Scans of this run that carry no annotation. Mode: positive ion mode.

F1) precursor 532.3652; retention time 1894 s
Peak m/z	515.5608	514.6060	513.6156	487.5671	476.4677	475.4692	474.5285	473.4655	457.3913	420.4369
Intensity	26	88	59	45	26	25	21	16	100	26

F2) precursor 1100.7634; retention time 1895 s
Peak m/z	1083.8807	857.8430	531.6163	487.5309	359.4003	271.2982	228.0977	227.2585
Intensity	30	5	6	3	10	7	7	100

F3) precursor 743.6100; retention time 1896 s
Peak m/z	631.6969	630.7648	589.7275	588.6938	545.5986	544.6243	477.5585	476.5424	474.5228	322.3919
Intensity	100	35	7	16	5	10	9	42	6	6

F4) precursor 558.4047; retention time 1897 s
Peak m/z	541.6711	540.6168	539.7554	515.5806	502.4977	500.7283	497.5016	483.9791	459.5624	458.5374
Intensity	44	100	22	52	29	12	89	9	26	15

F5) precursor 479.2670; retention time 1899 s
Peak m/z	447.5353	437.5198	434.6777	423.4887	422.4579	418.7283	381.4018	255.2592	209.1405	140.1006
Intensity	33	24	14	100	26	20	17	13	15	35

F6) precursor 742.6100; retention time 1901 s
Peak m/z	742.6042	630.4793	588.4821	544.4191	501.3654	476.3568	460.3622	322.2343	286.3097	184.0729
Intensity	100	63	12	30	5	33	5	12	7	10

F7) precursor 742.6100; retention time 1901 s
Peak m/z	724.7542	656.7568	630.6850	589.7072	588.7068	544.6150	501.6063	477.5267	476.5537	460.5443
Intensity	3	9	100	6	6	26	3	8	11	3

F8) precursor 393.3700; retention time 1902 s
Peak m/z	376.4216	309.3434	282.0433	281.3243	193.2328	169.2021	109.1074
Intensity	85	5	9	100	4	12	6

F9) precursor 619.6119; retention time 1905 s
Peak m/z	601.7036	563.6420	561.6583	559.6372	507.6166	475.5054	464.7118	184.1300
Intensity	28	4	4	9	18	4	3	100

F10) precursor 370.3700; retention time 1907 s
Peak m/z	335.3552	329.1362	322.7813	270.3367	253.2178	227.1560	195.1924	116.1306	114.0459	97.0917
Intensity	16	100	15	20	15	14	36	25	15	39

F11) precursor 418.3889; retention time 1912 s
Peak m/z	401.4853	399.6990	362.4338	191.1723	133.1235	132.0903	131.0875	123.1341	113.1038	95.1339
Intensity	8	5	17	5	6	11	100	4	32	6

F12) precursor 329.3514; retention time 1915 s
Peak m/z	313.2759	273.2941	253.2487	251.1531	217.2255	209.2643	203.2204	201.2491	145.1650	135.1796
Intensity	14	32	39	24	22	13	100	6	5	22

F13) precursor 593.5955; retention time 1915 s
Peak m/z	585.2531	576.6393	575.6581	561.7339	557.6259	537.4766	535.7192	533.6158	481.5755	480.5457
Intensity	28	12	100	11	14	26	22	31	69	26

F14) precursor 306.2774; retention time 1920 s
Peak m/z	289.1822	288.3188	248.7259	247.7604	235.2184	207.2220	176.1314	174.9558	149.9604	123.1081
Intensity	15	100	7	11	11	7	8	8	6	8

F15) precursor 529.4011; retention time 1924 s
Peak m/z	510.6598	494.6709	493.6616	485.7274	473.4846	466.7298	455.5217	417.4674	411.4595	389.4637
Intensity	27	9	7	6	100	8	8	8	6	7

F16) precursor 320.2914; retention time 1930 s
Peak m/z	303.3761	275.2676	219.2581	176.1800	175.2190	161.0784	149.1502	137.0930	135.1676	109.0293
Intensity	100	41	36	22	52	24	31	55	67	62

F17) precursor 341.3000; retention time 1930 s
Peak m/z	267.3326	265.3063	201.2034	170.2042	155.1655	151.1906	149.1313	137.1420	111.1517	103.1179
Intensity	100	5	5	6	4	15	3	30	33	4

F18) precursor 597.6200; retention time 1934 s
Peak m/z	580.6357	579.5744	562.6465	541.5579	539.6130	537.5874	523.5793	509.7010	369.3149	339.2787
Intensity	43	100	9	26	20	39	14	11	9	8

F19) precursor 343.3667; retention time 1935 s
Peak m/z	326.3324	296.3289	243.1730	219.1379	201.1270	187.1108	171.1294	124.9186	119.9664	106.9593
Intensity	22	21	100	32	50	27	13	11	11	11

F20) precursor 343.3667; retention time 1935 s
Peak m/z	291.3213	270.3144	259.2823	243.2589	219.2027	205.1997	201.1551	191.1557	187.0887	173.2210
Intensity	7	5	6	100	5	6	22	4	6	7

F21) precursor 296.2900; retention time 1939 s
Peak m/z	279.3360	221.2630	213.2484	199.2535	194.2005	170.1746	141.8564	137.1492	123.0596	95.1069
Intensity	82	33	100	41	19	13	15	15	31	19

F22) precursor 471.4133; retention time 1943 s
Peak m/z	453.5195	415.4284	345.3004	331.2912	251.2549	233.2211	229.2643	205.2353	156.1937	149.1547
Intensity	36	3	100	4	60	19	21	9	13	5

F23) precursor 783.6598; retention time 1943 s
Peak m/z	747.5758	724.5021	600.5005	578.5227	567.5250	449.8123	207.9963	185.0766	184.0727	146.9812
Intensity	14	9	21	13	5	6	8	16	100	50

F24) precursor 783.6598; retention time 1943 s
Peak m/z	766.8290	765.7726	738.7073	725.6942	724.6713	723.7256	653.6727	600.7509	599.6865	184.0936
Intensity	10	45	14	16	100	50	9	18	11	9

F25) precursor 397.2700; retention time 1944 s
Peak m/z	379.4471	378.4620	355.3712	341.3470	337.3980	323.3600	151.1691	141.0591	123.1359	109.0710
Intensity	100	82	25	21	18	17	20	18	17	25

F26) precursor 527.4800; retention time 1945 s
Peak m/z	518.9633	510.5099	509.5976	508.7132	499.5803	493.7143	491.6820	481.5780	471.3134	169.0894
Intensity	14	20	100	14	5	9	8	9	44	10

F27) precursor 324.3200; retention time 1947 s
Peak m/z	241.1846	227.1696	199.0388	195.0861	170.2099	167.1460	142.1718	139.1494	128.1291	95.0995
Intensity	9	15	11	9	100	17	44	12	22	14

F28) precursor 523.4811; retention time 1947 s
Peak m/z	507.2977	506.5402	505.4421	491.6532	467.4591	465.5557	463.5541	449.5340	329.3995	311.3598
Intensity	4	91	100	6	9	49	10	7	5	4

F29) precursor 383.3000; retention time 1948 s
Peak m/z	365.3208	355.3754	354.3722	95.0852
Intensity	5	100	73	4

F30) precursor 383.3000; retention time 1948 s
Peak m/z	353.6945	352.7708	350.6925	347.3782	338.7271	324.3734	271.2511	257.3013	243.2164
Intensity	62	42	18	27	47	100	67	87	23

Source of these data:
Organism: Homo sapiens
Acquired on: LTQ Orbitrap Velos
Study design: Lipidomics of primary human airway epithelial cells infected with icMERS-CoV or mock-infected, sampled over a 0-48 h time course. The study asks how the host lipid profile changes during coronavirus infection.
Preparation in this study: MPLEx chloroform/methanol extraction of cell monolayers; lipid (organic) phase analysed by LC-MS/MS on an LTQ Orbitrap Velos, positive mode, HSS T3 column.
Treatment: mock infection
Time: 0 h
Method: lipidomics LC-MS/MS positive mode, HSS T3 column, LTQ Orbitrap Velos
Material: primary human airway epithelial cells
Data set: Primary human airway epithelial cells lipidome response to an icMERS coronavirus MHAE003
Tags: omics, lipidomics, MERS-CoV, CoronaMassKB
